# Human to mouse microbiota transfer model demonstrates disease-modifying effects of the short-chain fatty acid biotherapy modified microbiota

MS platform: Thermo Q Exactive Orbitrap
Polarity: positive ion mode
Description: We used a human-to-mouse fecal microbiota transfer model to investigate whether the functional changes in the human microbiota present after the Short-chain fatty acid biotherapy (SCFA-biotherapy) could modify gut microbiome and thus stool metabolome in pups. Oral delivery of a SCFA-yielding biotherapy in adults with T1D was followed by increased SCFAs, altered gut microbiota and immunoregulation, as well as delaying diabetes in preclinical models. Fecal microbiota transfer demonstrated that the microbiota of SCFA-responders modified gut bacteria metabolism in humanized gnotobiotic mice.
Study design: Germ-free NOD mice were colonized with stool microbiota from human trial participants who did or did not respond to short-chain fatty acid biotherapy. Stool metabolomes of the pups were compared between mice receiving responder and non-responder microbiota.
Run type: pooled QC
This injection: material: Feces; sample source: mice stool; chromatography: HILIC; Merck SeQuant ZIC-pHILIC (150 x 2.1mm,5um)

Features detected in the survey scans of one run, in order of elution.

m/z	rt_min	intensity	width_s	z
633.3533	3.81	2.0e6	37	-
286.2746	3.81	1.3e6	61	-
443.3184	3.81	1.3e6	69	-
503.6550	3.81	1.2e6	33	-
251.2010	3.81	1.1e6	34	-
309.2793	3.81	1.1e6	74	-
287.2223	3.83	2.5e6	46	-
570.3594	3.83	2.3e6	32	-
209.1542	3.83	1.1e6	57	-
596.5273	3.83	1.0e6	18	-
541.2664	3.84	2.4e6	20	-
703.4097	3.84	1.8e6	32	-
318.2728	3.84	1.5e6	20	-
406.2961	3.84	1.1e6	29	-
533.3403	3.84	1.0e6	6	-
553.3406	3.86	2.1e6	33	1
358.2706	3.86	1.9e6	19	-
512.3631	3.86	1.1e6	30	-
370.2613	3.86	1.1e6	26	-
119.0858	3.86	1.0e6	76	-
504.3699	3.88	2.3e6	56	-
587.3063	3.88	1.9e6	28	-
466.3253	3.88	1.3e6	58	-
317.2109	3.88	1.1e6	62	-
828.5142	3.88	1.0e6	47	-
558.4005	3.88	1.0e6	30	-
702.4039	3.89	3.7e6	31	-
484.2679	3.89	3.6e6	39	-
464.3142	3.89	2.4e6	52	-
647.5094	3.89	2.3e6	23	-
280.2634	3.89	2.0e6	69	-
508.3711	3.89	1.4e6	57	-
158.1544	3.91	3.0e6	25	-
208.1630	3.91	1.7e6	14	-
325.2742	3.91	1.7e6	73	-
592.3727	3.91	1.3e6	24	-
307.1907	3.91	1.1e6	40	-
433.3321	3.91	1.1e6	43	-
614.3864	3.91	1.0e6	49	-
378.2380	3.92	2.5e6	19	-
406.2337	3.92	1.4e6	24	-
506.3558	3.92	1.2e6	54	-
526.3771	3.92	1.0e6	43	-
517.3328	3.94	1.3e6	24	-
489.3107	3.95	4.9e6	33	-
586.2955	3.95	2.2e6	45	-
268.2278	3.95	1.9e6	17	-
217.1076	3.95	1.4e6	26	-
471.3128	3.95	1.2e6	24	-
481.3136	3.95	1.1e6	43	-
228.1963	3.97	1.7e6	53	-
503.2886	3.97	1.4e6	21	-
459.3131	3.97	1.3e6	64	-
525.3765	3.98	3.3e6	56	-
234.1492	3.98	2.2e6	23	-
289.2936	3.98	1.5e6	53	-
264.1812	4.00	1.7e6	20	-
380.1913	4.00	1.6e6	18	-
257.1753	4.00	1.3e6	20	-
589.3034	4.00	1.2e6	39	-
289.2379	4.01	2.0e6	15	-
408.3120	4.01	2.0e6	30	-
412.1795	4.01	1.5e6	24	-
195.1386	4.01	1.5e6	65	-
379.2455	4.01	1.4e6	30	-
480.3088	4.03	3.6e6	45	-
409.3115	4.03	1.1e6	40	-
533.2957	4.04	4.6e6	23	1
363.1954	4.04	3.0e6	24	-
525.2719	4.04	2.1e6	20	-
414.1952	4.04	1.3e6	22	-
564.3596	4.04	1.3e6	25	-
436.2444	4.04	1.3e6	45	-
343.2844	4.04	1.1e6	52	-
346.1683	4.04	1.1e6	24	-
634.3544	4.04	1.1e6	34	-
392.2185	4.06	2.6e6	49	-
561.2925	4.06	2.3e6	34	-
284.2953	4.06	2.0e6	73	-
253.2167	4.06	1.8e6	21	-
357.2633	4.06	1.6e6	57	-
510.3538	4.06	1.2e6	42	-
696.4339	4.06	1.1e6	29	-
407.2804	4.06	1.1e6	14	-
163.1333	4.07	3.1e6	14	-
482.3253	4.07	3.1e6	56	-
544.3420	4.07	2.2e6	50	-
323.2586	4.07	2.1e6	62	-
412.2702	4.07	2.0e6	52	-
542.3261	4.07	1.4e6	52	-
352.2233	4.07	1.2e6	14	-
229.1440	4.09	5.7e6	47	-
438.2991	4.09	2.6e6	51	-
305.2494	4.09	1.8e6	74	-
355.2485	4.09	1.5e6	47	-
445.2903	4.09	1.5e6	38	-
445.2348	4.10	2.2e6	25	-
349.1789	4.10	1.4e6	42	-
233.1325	4.10	1.2e6	24	-
424.2811	4.13	1.7e6	60	-
374.2298	4.13	1.4e6	24	-
521.3425	4.15	3.8e6	50	-
482.3611	4.15	3.4e6	43	-
344.2574	4.15	3.0e6	26	-
480.3456	4.15	2.9e6	50	-
341.2687	4.15	2.3e6	43	-
492.2353	4.15	2.0e6	48	-
505.2669	4.15	1.5e6	28	-
584.3253	4.15	1.5e6	25	-
489.3577	4.15	1.0e6	67	-
391.2860	4.16	2.5e6	48	-
353.2332	4.16	1.6e6	48	-
415.2910	4.16	1.1e6	27	-
249.1490	4.16	1.1e6	20	-
498.3466	4.18	2.1e6	47	-
341.2106	4.18	1.2e6	61	-
841.4817	4.18	1.0e6	29	-
333.2640	4.19	5.4e6	35	1
478.2933	4.19	4.1e6	45	1
346.2589	4.19	3.7e6	39	1
339.2534	4.19	2.7e6	71	-
337.2374	4.19	2.6e6	67	-
423.3175	4.19	1.7e6	8	-
573.2957	4.19	1.7e6	29	-
304.2852	4.19	1.6e6	29	-
213.1492	4.19	1.5e6	44	-
608.3865	4.19	1.4e6	27	-
353.2090	4.19	1.0e6	27	-
239.1647	4.19	1.0e6	31	-
476.3076	4.21	1.6e6	26	-
390.3218	4.21	1.1e6	22	-
490.3537	4.21	1.1e6	17	-
395.2978	4.21	1.0e6	26	-
680.5197	4.22	2.2e6	33	-
452.2769	4.22	1.8e6	47	-
518.3257	4.22	1.2e6	23	-
371.2424	4.22	1.2e6	46	-
249.1854	4.22	1.1e6	18	-
652.3643	4.24	4.0e6	34	1
315.1938	4.24	1.2e6	48	-
893.5622	4.24	1.2e6	17	-
478.2556	4.25	2.3e6	34	-
360.1466	4.25	1.7e6	38	-
432.2812	4.25	1.6e6	14	-
575.3080	4.25	1.3e6	24	-
335.2220	4.25	1.3e6	67	-
414.2598	4.25	1.2e6	25	-
508.3355	4.25	1.0e6	38	-
441.2021	4.27	2.8e6	39	-
109.1014	4.28	1.2e6	36	-
870.5210	4.28	1.1e6	19	-
422.3101	4.30	5.4e6	36	-
439.3575	4.30	3.7e6	73	-
411.3295	4.30	2.5e6	31	-
256.2640	4.30	1.9e6	66	-
487.3426	4.30	1.5e6	56	-
411.1931	4.30	1.2e6	38	-
385.2142	4.30	1.1e6	21	-
307.1898	4.30	1.1e6	18	-
498.2851	4.31	2.1e6	61	-
378.1739	4.31	1.0e6	19	-
316.3214	4.33	2.3e6	60	-
321.2428	4.33	2.3e6	76	-
553.2947	4.33	2.2e6	29	1
429.2686	4.33	1.6e6	31	-
531.3127	4.33	1.6e6	33	-
555.3125	4.33	1.2e6	33	-
476.2739	4.33	1.0e6	49	-
335.1629	4.34	2.4e6	29	-
330.2401	4.34	2.2e6	23	-
359.2794	4.34	1.9e6	23	-
307.2637	4.34	1.8e6	61	-
410.2552	4.34	1.4e6	55	-
519.2827	4.34	1.2e6	38	-
376.2239	4.36	2.7e6	32	-
180.1023	4.36	1.9e6	29	-
494.3227	4.36	1.7e6	48	-
283.2827	4.36	1.5e6	74	-
442.2037	4.36	1.2e6	34	-
410.2916	4.36	1.1e6	35	-
280.1749	4.36	1.0e6	29	-
305.1873	4.37	2.3e6	35	-
567.3190	4.37	1.6e6	37	-
344.2796	4.37	1.1e6	30	-
455.3500	4.39	2.7e6	54	-
350.2076	4.39	1.2e6	17	-
373.2585	4.40	1.4e6	38	-
464.2414	4.40	1.2e6	50	-
503.3374	4.42	1.3e6	45	-
304.1744	4.42	1.1e6	27	-
339.1933	4.43	1.5e6	66	-
333.2064	4.43	1.1e6	57	-
457.3685	4.45	5.4e6	52	1
457.3348	4.45	2.6e6	24	-
349.2008	4.45	1.1e6	33	-
360.2142	4.45	1.0e6	23	-
456.3322	4.46	5.0e6	22	-
303.1708	4.46	4.6e6	32	-
471.3465	4.46	2.7e6	42	1
361.2952	4.46	2.1e6	32	-
